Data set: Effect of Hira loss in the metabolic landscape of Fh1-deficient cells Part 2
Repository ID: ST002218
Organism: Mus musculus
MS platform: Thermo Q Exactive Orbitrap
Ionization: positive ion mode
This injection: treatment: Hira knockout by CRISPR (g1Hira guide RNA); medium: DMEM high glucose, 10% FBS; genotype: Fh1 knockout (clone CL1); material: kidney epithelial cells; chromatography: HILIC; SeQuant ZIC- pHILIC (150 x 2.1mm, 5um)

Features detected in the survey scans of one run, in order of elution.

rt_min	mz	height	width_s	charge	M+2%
1.63	752.520	1.8e5	14	-	-
1.63	219.113	1.7e5	8	-	-
1.63	171.120	1.6e5	14	-	-
1.65	271.074	7.7e5	10	-	-
1.65	105.074	3.6e5	29	-	-
1.65	212.080	2.5e5	19	-	-
1.65	157.097	1.9e5	33	-	-
1.65	131.016	1.9e5	8	-	-
1.65	274.094	1.8e5	15	-	-
1.65	226.107	1.5e5	11	-	-
1.65	439.211	1.4e5	16	-	-
1.67	194.117	1.2e6	24	-	-
1.67	176.038	1.1e6	11	-	-
1.67	130.086	7.9e5	33	-	-
1.67	494.347	4.4e5	32	1	-
1.67	165.067	2.2e5	13	-	-
1.67	282.279	1.9e5	18	-	-
1.67	298.274	1.7e5	8	-	-
1.67	413.266	1.7e5	39	-	-
1.67	244.118	1.7e5	11	-	-
1.67	172.110	1.5e5	20	-	-
1.67	171.105	1.5e5	14	-	-
1.70	184.097	7.5e5	10	-	-
1.70	273.091	5.4e5	18	-	-
1.70	221.115	4.5e5	10	-	-
1.70	274.274	3.9e5	21	-	-
1.70	390.223	3.6e5	10	-	-
1.70	370.355	3.2e5	18	-	-
1.70	186.124	3.0e5	21	-	-
1.70	258.074	2.8e5	9	-	-
1.70	147.026	2.7e5	5	-	-
1.70	203.223	2.3e5	20	-	-
1.70	272.107	2.0e5	10	-	-
1.70	212.179	2.0e5	15	-	-
1.70	138.091	1.6e5	10	-	-
1.72	453.187	8.7e5	14	1	-
1.72	300.289	8.2e5	26	1	-
1.72	461.210	6.7e5	8	-	-
1.72	509.185	5.4e5	13	-	-
1.72	157.170	3.3e5	39	-	-
1.72	236.073	2.6e5	35	-	-
1.72	101.071	2.3e5	13	-	-
1.72	90.055	2.2e5	11	-	-
1.72	116.071	1.9e5	14	-	-
1.72	246.145	1.9e5	13	-	-
1.72	175.108	1.3e5	9	-	-
1.74	88.076	7.6e5	18	-	-
1.74	172.097	5.9e5	18	-	-
1.74	215.139	4.0e5	14	-	-
1.74	220.127	3.6e5	10	-	-
1.74	196.064	2.9e5	9	-	-
1.74	212.012	2.3e5	14	-	-
1.74	161.092	2.3e5	13	-	-
1.74	308.091	2.1e5	19	-	-
1.74	220.030	1.9e5	8	-	-
1.74	124.076	1.3e5	13	-	-
1.76	212.063	2.5e5	10	-	-
1.76	120.066	2.1e5	34	-	-
1.78	212.106	7.6e5	26	-	-
1.78	130.050	6.0e5	10	-	-
1.78	212.103	5.3e5	19	-	-
1.78	246.242	3.9e5	21	-	-
1.78	216.066	2.9e5	31	-	-
1.78	332.005	2.7e5	57	-	-
1.78	193.095	1.9e5	16	-	-
1.78	88.112	1.8e5	29	-	-
1.78	162.076	1.8e5	27	-	-
1.78	212.124	1.8e5	11	-	-
1.78	125.107	1.8e5	23	-	-
1.78	212.128	1.6e5	39	-	-
1.78	139.015	1.5e5	55	-	-
1.78	224.128	1.5e5	21	-	-
1.80	146.081	5.4e5	10	-	-
1.80	382.200	3.3e5	19	-	-
1.80	95.060	3.0e5	27	-	-
1.80	401.195	2.9e5	20	-	-
1.80	167.093	2.9e5	8	-	-
1.80	165.076	2.1e5	10	-	-
1.80	128.071	1.9e5	24	-	-
1.80	182.102	1.8e5	10	-	-
1.80	170.092	1.7e5	9	-	-
1.80	193.108	1.6e5	8	-	-
1.82	86.060	7.9e5	28	-	-
1.82	163.053	2.2e5	21	-	-
1.84	141.113	8.7e5	28	-	-
1.84	250.051	7.7e5	39	-	-
1.84	213.094	5.1e5	28	-	-
1.84	203.103	1.8e5	20	-	-
1.84	147.076	1.5e5	13	-	-
1.84	139.050	1.4e5	13	-	-
1.84	339.621	1.4e5	16	-	-
1.86	445.165	1.3e6	29	1	9
1.86	315.158	1.1e6	18	1	-
1.86	423.183	9.7e5	26	1	-
1.86	326.378	8.6e5	29	1	-
1.86	218.138	4.0e5	14	-	-
1.86	656.252	3.5e5	23	-	-
1.86	146.980	2.4e5	35	-	-
1.86	461.139	1.8e5	19	-	-
1.86	112.087	1.6e5	28	-	-
1.86	354.036	1.2e5	16	-	-
1.86	164.067	1.2e5	20	-	-
1.89	144.982	5.5e5	33	-	-
1.89	215.094	3.5e5	30	-	-
1.89	171.076	2.6e5	14	-	-
1.89	346.031	2.3e5	42	-	-
1.89	212.109	2.0e5	19	-	-
1.89	212.009	2.0e5	15	-	-
1.89	132.065	1.6e5	13	-	-
1.89	200.172	1.5e5	50	-	-
1.89	130.159	1.3e5	22	-	-
1.91	98.984	6.0e5	10	-	-
1.91	253.154	4.3e5	47	-	-
1.91	305.251	3.0e5	63	-	-
1.91	129.139	2.7e5	27	-	-
1.91	427.154	1.7e5	14	-	-
1.91	275.103	1.5e5	34	-	-
1.93	88.076	6.3e5	49	-	-
1.93	235.080	4.3e5	37	-	-
1.93	74.096	2.6e5	63	-	-
1.93	212.181	1.6e5	8	-	-
1.93	110.060	1.5e5	25	-	-
1.93	208.133	1.3e5	38	-	-
1.95	173.128	1.4e5	23	-	-
1.95	212.033	1.3e5	33	-	-
1.97	141.066	3.0e5	20	-	-
1.99	472.275	1.4e5	6	-	-
1.99	560.327	1.2e5	6	-	-
2.01	332.331	1.6e5	25	-	-
2.03	134.027	5.7e5	20	-	-
2.03	219.097	2.0e5	23	-	-
2.03	262.165	1.9e5	23	-	-
2.03	304.300	1.4e5	24	-	-
2.03	288.225	1.3e5	55	-	-
2.18	128.953	2.3e5	33	-	-
2.26	98.984	4.6e5	5	-	-
2.35	347.170	2.6e5	67	-	-
2.37	405.201	1.6e5	28	-	-
2.39	276.196	4.8e5	47	-	-
2.41	329.160	1.4e5	47	-	-
2.47	288.150	2.5e5	34	1	-
2.49	404.187	3.9e5	154	-	-
2.49	332.185	2.8e5	38	1	-
2.49	401.248	2.2e5	53	-	-
2.49	482.405	1.5e5	28	-	-
2.51	190.090	6.7e5	9	-	-
2.51	344.228	6.1e5	25	-	-
2.51	288.253	4.1e5	43	-	-
2.51	431.198	3.3e5	39	1	-
2.51	124.082	1.3e5	5	-	-
2.51	264.124	1.3e5	28	-	-
2.51	208.170	1.2e5	26	-	-
2.54	388.254	8.1e5	25	1	-
2.54	383.217	6.0e5	33	-	-
2.54	136.022	3.6e5	94	-	-
2.54	365.207	3.4e5	39	1	-
2.54	404.236	3.1e5	47	-	-
2.54	125.084	2.4e5	5	-	-
2.54	124.082	1.7e5	6	-	-
2.54	198.185	1.3e5	57	-	-
2.56	400.244	1.1e6	74	-	-
2.56	520.333	6.3e5	26	1	-
2.56	257.149	4.5e5	89	1	-
2.56	564.359	3.9e5	28	-	-
2.56	151.032	2.7e5	13	-	-
2.56	438.379	1.7e5	33	-	-
2.56	652.411	1.3e5	26	-	-
2.56	336.180	1.3e5	18	-	-
2.56	305.159	1.3e5	48	-	-
2.56	172.133	1.2e5	63	-	-
2.58	151.096	9.6e5	10	-	-
2.58	229.141	2.6e5	4	-	-
2.58	168.123	2.5e5	11	-	-
2.58	354.285	2.1e5	36	-	-
2.58	526.293	2.1e5	6	-	-
2.60	432.280	8.9e5	21	1	-
2.60	522.355	8.9e5	9	1	-
2.60	313.176	8.8e5	18	-	-
2.60	146.980	6.3e5	13	-	-
2.60	502.293	6.2e5	8	1	-
2.60	256.165	5.9e5	7	-	-
2.60	438.298	5.6e5	8	1	-
2.60	524.371	4.1e5	10	1	-
2.60	466.329	4.1e5	6	-	-
2.60	193.134	4.0e5	11	-	-
2.60	100.076	3.9e5	59	-	-
2.60	302.305	3.6e5	10	1	-
2.60	480.308	3.2e5	6	-	-
2.60	300.201	3.0e5	19	-	-
2.60	608.385	2.4e5	24	-	-
2.60	299.305	2.3e5	6	-	-
2.60	254.150	1.7e5	5	-	-
2.60	394.352	1.6e5	34	-	-
2.60	147.055	1.2e5	15	-	-
2.62	217.155	1.2e6	4	-	-
2.62	494.324	1.0e6	6	-	-
2.62	159.047	9.8e5	4	-	-
2.62	122.096	9.4e5	5	-	-
2.62	343.295	9.3e5	6	-	-
2.62	226.180	8.4e5	5	-	-
